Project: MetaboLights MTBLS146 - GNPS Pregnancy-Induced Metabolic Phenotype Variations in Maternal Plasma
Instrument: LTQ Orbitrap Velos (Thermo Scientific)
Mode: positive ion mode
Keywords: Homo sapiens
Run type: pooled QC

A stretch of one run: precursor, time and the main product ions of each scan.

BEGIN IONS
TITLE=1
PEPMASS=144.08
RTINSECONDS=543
84.079 77
88.089 13
98.117 61
99.064 41
100.031 13
100.980 50
102.090 41
102.965 16
112.098 100
113.076 10
116.115 41
117.138 37
126.044 60
127.033 80
END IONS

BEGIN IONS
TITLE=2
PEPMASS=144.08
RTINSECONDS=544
58.088 11
74.100 9
75.082 2
83.111 3
99.118 44
100.010 20
101.027 52
103.069 6
105.123 2
112.136 100
113.094 15
114.083 4
115.016 22
117.138 42
END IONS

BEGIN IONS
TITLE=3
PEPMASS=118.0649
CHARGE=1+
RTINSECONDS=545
58.072 2
72.097 100
86.065 4
87.039 9
88.984 70
91.119 6
END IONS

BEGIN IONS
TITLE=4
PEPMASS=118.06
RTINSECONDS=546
58.090 4
73.092 4
86.036 3
87.110 10
88.021 3
88.971 100
90.026 3
91.114 6
100.096 15
101.041 3
103.068 3
105.053 4
END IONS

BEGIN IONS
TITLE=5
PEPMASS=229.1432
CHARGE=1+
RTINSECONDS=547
88.118 4
129.071 32
141.113 5
147.098 37
156.101 6
183.034 9
185.059 5
186.142 3
187.204 5
193.111 12
197.060 7
201.070 4
211.139 100
212.040 2
END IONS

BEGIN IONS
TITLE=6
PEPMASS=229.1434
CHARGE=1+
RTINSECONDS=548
83.118 5
88.117 7
111.064 7
129.074 35
147.061 44
156.073 8
183.044 9
185.068 5
186.117 5
187.118 5
193.097 13
197.019 8
201.085 5
211.145 100
END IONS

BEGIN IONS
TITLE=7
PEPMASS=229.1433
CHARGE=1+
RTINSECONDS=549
111.088 6
129.089 31
141.108 4
147.082 42
156.104 7
183.051 7
185.101 6
186.113 5
187.191 5
193.160 12
197.086 7
198.081 3
201.100 5
211.158 100
END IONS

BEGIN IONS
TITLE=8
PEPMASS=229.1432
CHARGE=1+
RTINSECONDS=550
83.091 4
111.060 6
129.071 32
141.117 5
147.030 39
156.089 6
183.047 6
185.070 3
186.148 4
187.104 5
193.077 14
197.054 6
201.047 5
211.129 100
END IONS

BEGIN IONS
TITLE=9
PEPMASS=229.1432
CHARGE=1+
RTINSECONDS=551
83.102 4
88.105 6
111.087 5
129.087 33
141.065 5
147.044 39
156.162 4
183.008 7
186.089 5
187.100 5
193.071 12
197.031 7
201.000 5
211.116 100
END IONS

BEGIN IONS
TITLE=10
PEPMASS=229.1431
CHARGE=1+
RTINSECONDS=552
83.073 4
111.069 8
129.039 34
141.084 4
147.055 41
182.992 5
185.016 3
186.085 4
187.089 7
193.077 13
197.023 8
201.013 5
211.094 100
229.147 3
END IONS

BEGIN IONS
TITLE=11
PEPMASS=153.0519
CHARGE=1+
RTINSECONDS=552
81.090 5
83.092 4
93.105 12
97.083 7
107.106 18
109.100 10
110.144 5
111.131 24
121.057 47
123.098 3
125.112 100
135.085 79
136.021 6
138.126 3
END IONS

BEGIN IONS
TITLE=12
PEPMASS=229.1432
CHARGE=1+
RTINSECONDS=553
88.089 5
111.096 5
129.064 28
141.098 4
147.050 39
183.033 5
184.152 3
186.111 6
187.121 6
193.123 11
197.010 8
199.174 3
201.119 5
211.135 100
END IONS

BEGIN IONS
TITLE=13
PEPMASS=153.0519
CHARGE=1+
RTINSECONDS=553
97.101 5
107.089 19
110.142 8
111.097 24
121.042 59
122.089 3
123.067 5
124.148 3
125.080 100
135.085 99
136.145 5
137.121 3
139.114 3
END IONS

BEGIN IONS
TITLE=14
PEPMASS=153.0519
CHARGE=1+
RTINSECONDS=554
83.056 3
93.095 14
108.131 3
109.066 16
111.115 23
117.052 3
121.009 48
122.152 4
123.053 5
125.089 100
125.844 2
135.047 80
139.139 4
END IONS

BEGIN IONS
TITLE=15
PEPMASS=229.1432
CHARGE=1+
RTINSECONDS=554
83.098 4
88.118 4
111.079 5
129.051 35
141.090 4
147.071 38
182.990 4
185.034 3
186.112 5
187.121 6
193.077 12
197.027 7
201.031 4
211.092 100
END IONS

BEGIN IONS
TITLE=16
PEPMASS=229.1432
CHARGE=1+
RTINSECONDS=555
83.117 4
111.057 7
129.055 34
147.070 46
183.032 3
185.136 4
186.123 4
187.126 7
193.128 13
197.018 7
198.196 3
199.139 3
201.057 5
211.101 100
END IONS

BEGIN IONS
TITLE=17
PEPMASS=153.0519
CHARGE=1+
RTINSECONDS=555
93.105 14
95.095 14
97.092 4
107.096 18
110.152 7
111.104 24
121.042 65
122.120 4
123.077 5
125.083 100
135.073 96
136.138 5
138.160 3
139.134 6
END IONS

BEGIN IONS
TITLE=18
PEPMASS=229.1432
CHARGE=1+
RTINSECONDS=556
88.103 5
111.115 6
129.090 31
141.087 3
147.103 37
183.153 3
185.038 3
186.123 5
187.146 4
193.106 11
197.088 7
201.048 4
211.122 100
214.061 4
END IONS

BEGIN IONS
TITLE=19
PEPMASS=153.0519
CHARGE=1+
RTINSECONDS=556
81.106 3
93.093 16
97.106 7
107.115 19
108.098 4
109.107 10
112.096 3
117.076 3
121.036 51
123.049 7
125.053 95
135.046 100
136.102 5
139.058 5
END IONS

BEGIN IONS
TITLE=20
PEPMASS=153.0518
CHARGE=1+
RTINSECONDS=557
81.107 5
93.088 12
95.090 9
107.122 17
109.127 10
110.144 4
111.137 23
121.087 59
122.112 3
123.110 7
125.114 100
135.083 88
136.133 4
139.130 4
END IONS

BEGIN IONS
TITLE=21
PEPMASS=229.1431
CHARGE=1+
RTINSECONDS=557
111.103 7
129.091 33
141.122 4
147.093 35
183.125 3
185.111 3
186.159 5
187.144 5
193.150 14
197.088 7
198.136 3
201.065 6
211.128 100
214.176 2
END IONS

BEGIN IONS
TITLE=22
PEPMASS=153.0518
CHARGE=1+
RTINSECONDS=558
93.099 18
95.047 10
107.047 17
109.128 12
111.100 26
112.133 3
121.033 56
122.099 4
123.023 4
125.058 100
135.063 97
136.027 6
137.143 3
139.133 6
END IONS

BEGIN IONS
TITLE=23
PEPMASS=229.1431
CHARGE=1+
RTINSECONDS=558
83.111 4
111.087 6
129.052 32
141.093 5
147.020 39
182.973 3
185.048 3
186.087 3
187.160 5
193.109 13
197.088 6
198.075 4
201.051 6
211.120 100
END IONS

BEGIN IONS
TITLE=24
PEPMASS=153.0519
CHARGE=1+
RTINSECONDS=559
79.064 2
81.103 7
93.067 16
97.095 6
111.081 24
121.054 62
122.094 5
123.109 5
124.162 5
125.091 95
126.049 3
135.108 100
136.111 6
139.124 4
END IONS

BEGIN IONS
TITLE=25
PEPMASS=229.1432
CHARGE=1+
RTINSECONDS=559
83.102 4
88.095 5
101.128 3
111.079 6
129.080 32
141.105 4
147.056 40
183.078 3
187.128 6
193.096 13
197.118 8
201.074 7
211.121 100
229.143 4
END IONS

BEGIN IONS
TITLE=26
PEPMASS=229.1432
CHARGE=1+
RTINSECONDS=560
83.088 4
88.090 5
111.147 6
129.071 34
141.062 5
147.060 39
183.088 3
186.178 4
187.129 5
193.097 12
197.056 5
198.091 3
201.095 8
211.129 100
END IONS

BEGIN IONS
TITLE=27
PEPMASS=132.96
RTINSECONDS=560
87.116 8
88.003 3
88.999 100
90.013 2
101.048 22
105.100 19
END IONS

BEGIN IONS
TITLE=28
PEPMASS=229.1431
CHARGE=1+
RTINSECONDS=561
83.118 4
88.107 4
111.108 6
129.090 32
141.109 4
147.058 39
186.124 3
187.129 3
193.220 11
197.077 6
198.180 3
201.073 5
211.159 100
214.184 3
END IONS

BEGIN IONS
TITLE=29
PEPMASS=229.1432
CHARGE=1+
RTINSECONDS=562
83.084 4
88.035 4
111.089 6
129.069 31
141.166 5
147.053 41
183.111 4
185.045 4
186.108 4
187.156 7
193.070 11
197.104 7
201.049 10
211.128 100
END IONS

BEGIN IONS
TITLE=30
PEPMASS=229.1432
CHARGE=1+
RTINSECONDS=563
111.068 6
129.074 34
141.098 4
147.066 43
183.024 4
184.144 2
185.071 2
186.096 4
187.116 7
193.137 14
197.043 7
198.163 3
201.068 13
211.134 100
END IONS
